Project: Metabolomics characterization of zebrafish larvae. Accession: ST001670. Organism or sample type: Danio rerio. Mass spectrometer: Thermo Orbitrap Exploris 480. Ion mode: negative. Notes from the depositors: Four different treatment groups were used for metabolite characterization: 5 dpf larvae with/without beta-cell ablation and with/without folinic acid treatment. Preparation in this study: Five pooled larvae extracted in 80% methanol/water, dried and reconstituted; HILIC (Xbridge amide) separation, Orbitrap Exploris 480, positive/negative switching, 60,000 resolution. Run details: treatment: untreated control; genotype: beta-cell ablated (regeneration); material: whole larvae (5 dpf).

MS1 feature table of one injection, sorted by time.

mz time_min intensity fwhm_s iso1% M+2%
502.271 3.91 4.9e4 12 - -
152.047 3.92 5.5e4 22 - -
112.999 3.93 1.3e5 15 - -
352.013 3.93 6.5e4 16 - -
116.929 3.94 5.4e5 5 - -
258.055 3.94 3.7e5 14 - -
130.957 3.94 3.1e5 22 - -
356.099 3.94 2.5e5 31 16 -
116.024 3.94 2.5e5 12 - -
494.325 3.94 1.7e5 8 29 -
374.222 3.94 1.3e5 18 - -
87.020 3.94 9.7e4 15 - -
190.039 3.94 8.4e4 18 - -
71.014 3.94 7.3e4 33 - -
205.035 3.94 6.7e4 19 - -
278.090 3.95 4.7e5 42 24 -
152.002 3.95 3.6e5 12 - -
508.341 3.95 2.5e5 5 28 -
441.081 3.95 2.3e5 8 25 42
466.294 3.95 2.0e5 7 26 -
210.044 3.95 1.8e5 12 - -
175.001 3.95 1.4e5 31 - -
232.048 3.95 1.3e5 29 - -
115.004 3.95 1.2e5 54 - -
208.061 3.95 1.1e5 17 - -
180.067 3.95 1.0e5 27 - -
251.082 3.95 9.6e4 12 - -
476.278 3.95 7.5e4 12 - -
538.268 3.95 6.7e4 6 - -
438.104 3.95 6.7e4 9 - -
371.105 3.95 6.4e4 30 - -
269.060 3.95 5.1e4 27 - -
523.352 3.95 5.0e4 5 - -
186.114 3.96 5.6e5 21 10 -
79.030 3.96 4.9e5 33 - -
255.028 3.96 4.2e5 32 - -
88.004 3.96 3.9e5 5 - -
809.495 3.96 2.7e5 18 - -
104.025 3.96 2.6e5 34 - -
290.062 3.96 2.5e5 13 - -
187.024 3.96 2.4e5 87 - -
111.020 3.96 2.3e5 20 - -
277.096 3.96 2.0e5 14 16 54
257.025 3.96 1.4e5 27 - -
243.028 3.96 1.0e5 33 - -
165.099 3.96 9.3e4 10 - -
212.067 3.96 7.1e4 4 - -
470.130 3.96 6.6e4 7 - -
280.036 3.96 6.6e4 10 - -
178.087 3.96 5.1e4 13 - -
154.026 3.98 3.2e5 13 - -
95.025 3.98 2.9e5 58 - -
153.869 3.98 2.2e5 10 - -
138.067 3.98 1.8e5 25 - -
183.016 3.98 1.0e5 15 - -
168.037 3.98 1.0e5 14 - -
237.017 3.98 9.6e4 40 - -
116.031 3.98 5.0e4 14 - -
137.036 3.99 2.4e5 13 - -
373.078 4.00 1.6e5 14 - -
155.866 4.00 1.4e5 8 - -
112.015 4.00 5.7e4 21 - -
167.035 4.00 5.0e4 23 - -
153.086 4.03 3.6e5 53 - -
158.082 4.03 6.3e4 23 - -
893.545 4.04 2.7e5 14 64 25
810.500 4.04 8.9e4 25 - -
341.051 4.04 8.0e4 10 - -
102.957 4.04 6.9e4 23 - -
202.091 4.04 6.0e4 16 - -
162.023 4.06 1.6e5 19 - -
896.544 4.06 1.5e5 14 66 22
104.025 4.07 2.4e5 3 - -
166.051 4.07 2.1e5 18 - -
115.040 4.07 1.6e5 21 - -
830.610 4.07 5.6e4 27 - -
438.299 4.08 5.9e4 8 - -
88.004 4.09 4.2e5 10 - -
99.009 4.11 4.2e5 3 - -
106.041 4.11 1.6e5 95 - -
832.607 4.12 5.0e4 24 - -
193.086 4.13 2.8e5 25 - -
829.608 4.13 9.5e4 27 - -
101.024 4.15 2.0e5 20 - -
259.112 4.18 1.1e5 48 - -
202.066 4.20 6.8e4 25 - -
263.044 4.21 7.4e4 16 - -
253.217 4.21 5.2e4 16 - -
159.030 4.24 1.4e5 41 - -
277.086 4.24 1.1e5 26 - -
487.306 4.24 9.2e4 29 - -
219.051 4.26 2.3e5 33 13 -
171.030 4.27 8.7e4 39 - -
187.061 4.27 6.9e4 12 - -
201.040 4.28 2.2e5 31 - -
274.068 4.28 6.5e4 16 - -
247.046 4.28 5.6e4 25 - -
238.913 4.28 5.6e4 31 - -
239.060 4.30 7.0e4 23 - -
165.041 4.31 1.9e5 21 - -
869.545 4.31 5.2e4 24 - -
259.130 4.31 5.0e4 31 - -
201.113 4.32 3.1e5 21 12 -
201.027 4.32 1.8e5 17 - -
115.015 4.32 9.8e4 11 - -
109.986 4.32 9.7e4 30 - -
313.079 4.32 7.4e4 19 - -
294.180 4.32 5.9e4 25 - -
343.061 4.32 5.4e4 20 - -
112.986 4.33 3.5e5 35 - -
213.017 4.34 5.1e4 29 - -
292.022 4.35 7.3e4 5 - -
333.989 4.35 7.0e4 11 - -
266.015 4.35 7.0e4 22 - -
158.940 4.35 6.6e4 7 - -
149.995 4.35 6.5e4 59 - -
153.992 4.36 2.1e5 139 - -
191.108 4.36 1.8e5 139 - -
158.021 4.36 1.3e5 11 - -
244.046 4.36 8.9e4 22 - -
233.060 4.36 7.4e4 14 - -
159.066 4.36 5.3e4 27 - -
104.025 4.39 3.1e5 70 - -
102.010 4.39 2.1e5 95 - -
174.964 4.39 8.5e4 29 - -
106.986 4.39 6.4e4 14 - -
234.048 4.40 1.8e5 20 - -
243.034 4.40 1.5e5 24 - -
116.929 4.41 5.4e5 21 - -
635.195 4.41 6.7e4 9 - -
389.055 4.41 6.6e4 12 - -
298.042 4.41 5.4e4 38 - -
396.006 4.41 5.1e4 15 - -
88.004 4.42 4.6e5 11 - -
294.067 4.42 2.0e5 20 - -
280.031 4.42 1.1e5 15 - -
100.961 4.42 5.5e4 14 - -
235.060 4.43 4.3e5 20 - -
297.059 4.43 4.2e5 19 11 -
294.102 4.43 3.3e5 28 - -
294.106 4.43 3.1e5 28 - -
420.098 4.43 2.8e5 20 23 -
362.072 4.43 2.7e5 29 - -
352.043 4.43 1.6e5 22 - -
294.112 4.43 9.3e4 30 - -
551.137 4.43 5.7e4 20 - -
410.095 4.43 5.3e4 24 - -
588.170 4.43 5.0e4 13 - -
485.069 4.43 4.8e4 46 - -
480.119 4.44 8.7e4 26 - -
531.160 4.44 5.5e4 14 - -
160.893 4.44 5.2e4 49 - -
144.992 4.45 5.7e4 51 - -
161.936 4.46 1.7e5 20 - -
564.344 4.46 7.3e4 25 - -
178.037 4.46 6.2e4 19 - -
354.040 4.46 6.0e4 20 - -
159.939 4.48 3.2e5 26 - -
332.058 4.48 2.3e5 20 - -
151.040 4.48 1.5e5 69 - -
215.073 4.48 1.2e5 14 - -
420.080 4.48 8.3e4 12 - -
376.088 4.48 7.9e4 27 - -
302.051 4.48 7.1e4 20 - -
203.946 4.48 6.7e4 12 - -
591.181 4.48 5.4e4 19 - -
363.075 4.48 5.1e4 14 - -
142.925 4.48 5.0e4 16 - -
849.547 4.49 7.6e4 12 - -
611.158 4.49 6.8e4 12 - -
73.522 4.50 9.7e4 28 - -
206.068 4.50 6.5e4 25 - -
229.997 4.51 1.5e5 33 - -
222.063 4.51 7.3e4 25 - -
158.941 4.51 6.8e4 14 - -
162.934 4.51 5.4e4 20 - -
207.040 4.51 5.3e4 22 - -
160.939 4.51 4.9e4 24 - -
530.158 4.52 2.2e5 18 - -
105.038 4.52 1.1e5 59 - -
122.025 4.53 9.1e4 22 - -
210.983 4.53 6.5e4 29 - -
279.233 4.53 5.4e4 12 - -
208.986 4.54 1.7e5 33 - -
103.004 4.54 1.3e5 9 - -
357.080 4.54 1.2e5 22 - -
204.942 4.54 1.2e5 17 - -
408.079 4.54 6.1e4 7 - -
820.533 4.56 5.0e4 18 - -
202.091 4.57 6.5e4 41 - -
121.016 4.57 5.0e4 13 - -
103.004 4.58 1.4e5 52 - -
295.228 4.58 4.9e4 39 - -
79.030 4.59 5.2e5 12 - -
95.025 4.59 3.0e5 35 - -
105.017 4.59 1.1e5 24 - -
468.101 4.59 8.1e4 22 - -
129.042 4.59 5.7e4 18 - -
88.004 4.60 4.5e5 22 - -
347.050 4.60 1.1e5 8 - -
